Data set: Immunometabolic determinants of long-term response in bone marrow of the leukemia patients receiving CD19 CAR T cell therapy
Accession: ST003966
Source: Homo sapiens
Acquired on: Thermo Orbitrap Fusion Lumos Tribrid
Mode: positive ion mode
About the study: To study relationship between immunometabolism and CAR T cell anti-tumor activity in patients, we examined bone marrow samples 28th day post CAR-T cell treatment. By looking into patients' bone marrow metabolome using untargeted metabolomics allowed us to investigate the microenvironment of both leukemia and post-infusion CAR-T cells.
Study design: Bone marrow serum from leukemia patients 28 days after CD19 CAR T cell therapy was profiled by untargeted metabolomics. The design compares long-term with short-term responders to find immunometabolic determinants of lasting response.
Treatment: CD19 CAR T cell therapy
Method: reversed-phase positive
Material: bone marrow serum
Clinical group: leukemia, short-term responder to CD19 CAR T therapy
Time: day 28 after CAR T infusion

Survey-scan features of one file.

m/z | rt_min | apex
330.3367 | 9.10 | 1.2e6
390.2487 | 9.10 | 8.9e5
778.5506 | 9.10 | 8.8e5
262.2530 | 9.10 | 7.5e5
734.5256 | 9.11 | 1.1e6
141.9833 | 9.15 | 2.8e6
690.4993 | 9.15 | 1.4e6
194.1176 | 9.16 | 4.2e6
427.1667 | 9.17 | 6.9e5
646.4734 | 9.18 | 1.7e6
285.0945 | 9.18 | 1.7e6
429.1823 | 9.18 | 7.5e5
537.3793 | 9.18 | 7.0e5
378.2122 | 9.19 | 2.6e6
515.3662 | 9.19 | 7.9e5
549.3744 | 9.19 | 6.9e5
602.4473 | 9.20 | 1.9e6
540.3658 | 9.22 | 3.0e6
558.4209 | 9.22 | 2.1e6
493.3532 | 9.22 | 1.0e6
548.3710 | 9.23 | 2.0e6
471.3399 | 9.23 | 1.1e6
119.0855 | 9.25 | 4.7e6
250.1187 | 9.25 | 2.2e6
281.1383 | 9.25 | 1.7e6
453.1674 | 9.25 | 1.7e6
135.0804 | 9.25 | 1.5e6
449.3271 | 9.25 | 1.1e6
559.4243 | 9.25 | 7.0e5
632.4383 | 9.26 | 8.7e5
654.4522 | 9.26 | 6.1e5
209.1900 | 9.26 | 8.6e5
427.3138 | 9.26 | 8.5e5
123.0804 | 9.27 | 2.2e6
514.3947 | 9.27 | 2.0e6
610.4262 | 9.27 | 9.4e5
836.5928 | 9.27 | 8.5e5
588.4126 | 9.28 | 1.1e6
313.2375 | 9.28 | 7.0e5
165.9829 | 9.28 | 6.6e5
335.2198 | 9.28 | 6.5e5
284.3314 | 9.30 | 8.0e5
116.9619 | 9.31 | 2.8e6
530.1919 | 9.31 | 8.8e5
383.1676 | 9.31 | 5.9e5
283.2632 | 9.32 | 1.9e6
792.5672 | 9.32 | 1.8e6
566.4002 | 9.32 | 1.5e6
748.5410 | 9.33 | 2.7e6
470.3685 | 9.33 | 1.6e6
172.1697 | 9.33 | 6.5e5
209.1537 | 9.34 | 9.4e5
544.3870 | 9.35 | 1.7e6
522.3745 | 9.36 | 2.1e6
427.1669 | 9.36 | 1.6e6
227.2008 | 9.36 | 1.4e6
399.1481 | 9.36 | 6.1e5
705.4860 | 9.37 | 8.8e5
704.5150 | 9.38 | 3.2e6
312.1597 | 9.38 | 2.0e6
500.8628 | 9.38 | 1.3e6
661.4602 | 9.40 | 1.4e6
285.0945 | 9.40 | 1.2e6
683.4734 | 9.40 | 1.1e6
660.4890 | 9.41 | 3.9e6
116.9619 | 9.41 | 3.2e6
115.9641 | 9.41 | 2.8e6
500.3610 | 9.41 | 2.6e6
639.4474 | 9.41 | 1.7e6
478.8495 | 9.41 | 1.6e6
116.0526 | 9.41 | 1.1e6
938.6609 | 9.41 | 8.1e5
149.0597 | 9.42 | 1.3e6
469.8346 | 9.42 | 6.8e5
381.1308 | 9.42 | 6.4e5
140.9857 | 9.43 | 4.2e6
378.2122 | 9.43 | 2.9e6
337.1047 | 9.43 | 1.7e6
406.2436 | 9.43 | 8.6e5
440.4098 | 9.44 | 1.3e6
358.3678 | 9.44 | 1.1e6
478.3480 | 9.45 | 2.5e6
617.4342 | 9.45 | 2.2e6
447.8216 | 9.45 | 9.8e5
288.2535 | 9.46 | 1.3e6
894.6350 | 9.46 | 9.9e5
112.5196 | 9.46 | 7.5e5
616.4628 | 9.46 | 3.3e6
595.4214 | 9.46 | 2.7e6
456.3349 | 9.46 | 2.2e6
452.3734 | 9.46 | 6.6e5
386.3629 | 9.47 | 1.3e6
357.2788 | 9.48 | 4.3e6
542.4415 | 9.49 | 4.0e6
573.4082 | 9.49 | 3.5e6
850.6088 | 9.49 | 1.9e6
595.9232 | 9.49 | 1.6e6
434.3220 | 9.49 | 1.3e6
466.4254 | 9.50 | 4.1e6
116.9619 | 9.50 | 3.4e6
572.4368 | 9.50 | 2.8e6
734.5069 | 9.50 | 1.1e6
425.8087 | 9.50 | 5.9e5
640.4785 | 9.51 | 3.4e6
264.2687 | 9.51 | 1.3e6
542.8819 | 9.51 | 9.3e5
564.8950 | 9.51 | 7.1e5
551.3953 | 9.52 | 4.2e6
380.2561 | 9.52 | 3.1e6
712.4942 | 9.52 | 1.4e6
500.2775 | 9.53 | 1.3e6
596.4526 | 9.53 | 7.7e5
690.4809 | 9.54 | 2.1e6
540.4259 | 9.54 | 1.4e6
476.2784 | 9.54 | 7.9e5
611.2864 | 9.54 | 7.1e5
544.7157 | 9.55 | 6.3e5
762.5565 | 9.56 | 4.4e6
529.3820 | 9.56 | 4.0e6
353.2687 | 9.56 | 7.6e5
668.4685 | 9.57 | 2.6e6
520.8688 | 9.57 | 1.0e6
200.2009 | 9.57 | 1.0e6
646.4549 | 9.58 | 3.1e6
528.4105 | 9.58 | 2.3e6
223.0638 | 9.58 | 1.3e6
297.0827 | 9.58 | 6.7e5
615.9290 | 9.58 | 6.2e5
509.8464 | 9.58 | 5.9e5
115.9640 | 9.59 | 3.9e6
529.7057 | 9.59 | 8.2e5
515.0304 | 9.59 | 7.1e5
637.9419 | 9.59 | 6.7e5
116.9619 | 9.60 | 4.4e6
498.8557 | 9.60 | 1.1e6
507.3687 | 9.61 | 3.9e6
996.7024 | 9.61 | 5.8e5
718.5306 | 9.62 | 4.4e6
490.2799 | 9.62 | 1.1e6
647.4579 | 9.62 | 1.0e6
594.4175 | 9.62 | 7.0e5
485.3557 | 9.63 | 4.0e6
624.4421 | 9.63 | 3.9e6
482.3605 | 9.63 | 3.6e6
311.2947 | 9.63 | 2.3e6
741.5156 | 9.63 | 1.5e6
476.8423 | 9.63 | 1.1e6
763.5268 | 9.63 | 7.8e5
182.9853 | 9.63 | 6.3e5
602.4292 | 9.64 | 3.9e6
487.8333 | 9.64 | 5.8e5
123.0804 | 9.65 | 2.6e6
178.2899 | 9.65 | 1.5e6
952.6769 | 9.65 | 1.0e6
397.3101 | 9.65 | 6.5e5
529.2080 | 9.66 | 3.2e6
908.6507 | 9.66 | 1.5e6
325.2010 | 9.66 | 1.0e6
578.4041 | 9.66 | 5.8e5
463.3428 | 9.66 | 3.6e6
147.0804 | 9.66 | 1.9e6
223.1331 | 9.66 | 1.8e6
265.1435 | 9.66 | 1.2e6
454.8296 | 9.66 | 8.9e5
582.8938 | 9.66 | 5.8e5
674.5047 | 9.67 | 3.4e6
754.5089 | 9.67 | 1.3e6
571.9029 | 9.67 | 1.1e6
484.3845 | 9.67 | 9.8e5
593.9159 | 9.67 | 8.0e5
349.1352 | 9.67 | 6.3e5
116.9619 | 9.68 | 4.9e6
580.4162 | 9.68 | 4.8e6
115.9640 | 9.68 | 4.0e6
719.5018 | 9.68 | 2.1e6
697.4895 | 9.69 | 3.6e6
441.3298 | 9.69 | 1.9e6
452.2774 | 9.69 | 1.3e6
432.8164 | 9.69 | 9.0e5
563.7287 | 9.69 | 7.1e5
864.6248 | 9.70 | 2.8e6
549.8900 | 9.70 | 1.1e6
499.2391 | 9.70 | 1.1e6
549.0534 | 9.70 | 8.3e5
578.7383 | 9.70 | 7.4e5
141.9586 | 9.70 | 7.0e5
100.0144 | 9.71 | 9.5e5
560.8807 | 9.71 | 8.4e5
675.4760 | 9.73 | 3.4e6
630.4789 | 9.73 | 3.1e6
123.0804 | 9.73 | 2.7e6
101.0115 | 9.73 | 9.0e5
441.8314 | 9.73 | 8.5e5
534.7127 | 9.73 | 6.1e5
115.9640 | 9.74 | 3.8e6
327.2145 | 9.74 | 1.6e6
792.5493 | 9.74 | 9.4e5
528.3780 | 9.74 | 7.3e5
322.2589 | 9.74 | 7.2e5
327.0782 | 9.74 | 7.1e5
